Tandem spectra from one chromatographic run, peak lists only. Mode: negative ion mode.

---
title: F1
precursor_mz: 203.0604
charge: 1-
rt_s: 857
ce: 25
masses: [114.9380, 118.9657, 156.9992, 158.9975, 161.0130, 201.0452, 203.0604]
heights: [10, 10, 5, 6, 100, 3, 25]

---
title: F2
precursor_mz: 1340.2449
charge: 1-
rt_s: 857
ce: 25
masses: [89.9850, 116.8867, 216.8575, 291.1790, 292.2104, 293.2372, 329.2615, 334.7819, 452.2321, 559.4531, 646.6204, 722.8284, 1049.7712]
heights: [26, 27, 27, 37, 26, 27, 29, 27, 28, 30, 100, 28, 29]

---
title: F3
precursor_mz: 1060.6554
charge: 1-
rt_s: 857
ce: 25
masses: [112.9849, 174.9565, 710.0695, 924.3975, 993.3813]
heights: [98, 100, 14, 13, 15]

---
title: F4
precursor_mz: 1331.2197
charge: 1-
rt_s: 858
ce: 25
masses: [83.0917, 108.9547, 109.1306, 111.8399, 112.9968, 174.8934, 239.1017, 599.4573, 779.7004]
heights: [80, 83, 86, 81, 82, 97, 83, 83, 100]

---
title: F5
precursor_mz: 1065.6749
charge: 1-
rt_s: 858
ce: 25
masses: [112.9849, 180.9738, 234.9223, 248.9613, 259.9277, 419.1434, 655.1739]
heights: [100, 11, 5, 7, 5, 6, 6]

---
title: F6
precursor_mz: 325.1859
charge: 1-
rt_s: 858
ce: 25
masses: [92.9169, 100.0900, 144.8231, 146.9611, 162.7943, 189.0082, 214.1444, 301.9481, 325.1849]
heights: [3, 3, 3, 4, 3, 24, 3, 5, 100]

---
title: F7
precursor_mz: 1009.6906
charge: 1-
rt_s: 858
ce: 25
masses: [85.0561, 112.9849, 180.9728, 217.8247, 253.2171, 281.2488, 551.6639, 813.6868]
heights: [3, 100, 11, 4, 6, 22, 3, 10]

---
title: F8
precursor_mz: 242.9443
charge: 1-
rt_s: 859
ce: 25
masses: [146.9608, 174.9560]
heights: [28, 100]

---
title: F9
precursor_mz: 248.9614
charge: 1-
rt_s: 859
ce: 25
masses: [112.9850, 180.9098]
heights: [100, 4]

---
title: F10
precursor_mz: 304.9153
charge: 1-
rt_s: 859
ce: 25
masses: [146.9608, 174.9560, 304.9146]
heights: [18, 100, 4]

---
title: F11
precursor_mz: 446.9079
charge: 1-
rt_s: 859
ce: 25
masses: [141.5125, 158.9777, 174.9559, 242.9444, 332.5273]
heights: [3, 4, 100, 43, 3]

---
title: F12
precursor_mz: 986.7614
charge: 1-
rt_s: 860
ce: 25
masses: [89.0235, 101.0235, 102.9563, 113.0239, 119.0339, 174.9555, 179.0547, 285.2599, 303.2343, 329.2502, 375.2298, 674.5110, 751.6390, 986.7618]
heights: [13, 12, 10, 8, 5, 8, 5, 7, 74, 100, 7, 5, 5, 79]

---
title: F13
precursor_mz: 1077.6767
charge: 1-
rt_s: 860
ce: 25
masses: [112.9850, 180.9732, 248.9615, 281.2510, 312.1996, 374.3124, 526.5883]
heights: [100, 11, 7, 6, 4, 4, 4]

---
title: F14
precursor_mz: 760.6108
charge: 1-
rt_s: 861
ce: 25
masses: [112.9849, 253.2175, 255.2335]
heights: [100, 3, 3]

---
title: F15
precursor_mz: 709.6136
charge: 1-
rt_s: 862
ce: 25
masses: [264.7980, 279.3079, 300.1044, 481.7052]
heights: [77, 87, 78, 100]

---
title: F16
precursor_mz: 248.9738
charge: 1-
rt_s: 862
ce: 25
masses: [112.9849, 180.9100, 248.9740]
heights: [100, 3, 87]

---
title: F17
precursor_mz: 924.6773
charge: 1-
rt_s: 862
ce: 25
masses: [94.9239, 112.9848, 331.2648, 353.9680, 391.3591, 864.6888]
heights: [9, 100, 10, 9, 12, 12]

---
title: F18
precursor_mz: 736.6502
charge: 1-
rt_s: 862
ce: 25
masses: [89.0236, 215.1754, 294.1623]
heights: [100, 19, 8]

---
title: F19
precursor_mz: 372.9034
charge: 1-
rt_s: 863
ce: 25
masses: [174.9559, 184.0351, 215.9694, 304.9165]
heights: [100, 6, 6, 48]

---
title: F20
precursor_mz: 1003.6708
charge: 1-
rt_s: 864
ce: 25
masses: [146.9605, 174.9558, 219.2350, 420.8091]
heights: [29, 100, 6, 8]

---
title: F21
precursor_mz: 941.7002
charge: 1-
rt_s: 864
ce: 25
masses: [112.9850, 813.6935]
heights: [100, 8]

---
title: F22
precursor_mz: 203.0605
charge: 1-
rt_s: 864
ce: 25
masses: [114.9380, 118.9657, 156.9993, 158.9971, 160.8923, 161.0130, 201.0446, 203.0605]
heights: [9, 8, 7, 5, 4, 100, 3, 24]

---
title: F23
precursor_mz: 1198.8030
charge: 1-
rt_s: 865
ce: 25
masses: [89.0238, 101.0238, 112.9853, 113.0234, 119.0338, 143.0349, 161.0453, 179.0561, 219.2227, 221.0671, 755.5502, 838.7368, 1162.8260, 1198.7860]
heights: [91, 63, 32, 46, 44, 56, 88, 90, 32, 64, 34, 35, 100, 60]

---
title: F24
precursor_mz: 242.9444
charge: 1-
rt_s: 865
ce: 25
masses: [146.9608, 174.9559]
heights: [27, 100]

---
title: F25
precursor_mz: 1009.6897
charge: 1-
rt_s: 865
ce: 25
masses: [112.9850, 170.1188, 180.9729, 253.2181, 255.2336, 279.2347, 281.2512, 301.9005, 813.6916]
heights: [100, 3, 13, 5, 4, 13, 19, 6, 12]

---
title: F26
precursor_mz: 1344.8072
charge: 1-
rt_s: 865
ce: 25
masses: [112.9849, 179.0564, 395.2703, 468.6596, 519.9439, 838.7272, 1162.8176, 1184.7859]
heights: [100, 21, 18, 21, 19, 27, 42, 24]

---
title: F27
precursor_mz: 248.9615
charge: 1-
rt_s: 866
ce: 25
masses: [112.9849, 180.9099]
heights: [100, 4]

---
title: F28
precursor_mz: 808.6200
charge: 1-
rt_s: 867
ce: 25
masses: [89.1055, 100.9327, 115.9199, 158.9753, 214.0319, 305.2501]
heights: [6, 15, 100, 64, 22, 72]

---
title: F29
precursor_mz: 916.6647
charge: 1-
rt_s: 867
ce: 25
masses: [75.5964, 80.2939, 102.9558, 112.9850, 127.7753, 137.5891, 165.3006, 217.8112, 237.4260, 324.4224]
heights: [11, 10, 14, 100, 10, 10, 13, 13, 10, 14]

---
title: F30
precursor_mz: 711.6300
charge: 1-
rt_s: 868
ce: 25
masses: [85.6726, 87.2780, 89.7996, 99.4737, 218.2502, 284.4240]
heights: [91, 76, 85, 86, 100, 96]

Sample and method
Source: Homo sapiens
Instrument: ABI Sciex 6600 TripleTOF
Study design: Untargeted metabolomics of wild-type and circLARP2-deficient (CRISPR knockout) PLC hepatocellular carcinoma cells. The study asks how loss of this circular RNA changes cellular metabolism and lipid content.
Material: Cultured cells
Genotype: wild type
Strain: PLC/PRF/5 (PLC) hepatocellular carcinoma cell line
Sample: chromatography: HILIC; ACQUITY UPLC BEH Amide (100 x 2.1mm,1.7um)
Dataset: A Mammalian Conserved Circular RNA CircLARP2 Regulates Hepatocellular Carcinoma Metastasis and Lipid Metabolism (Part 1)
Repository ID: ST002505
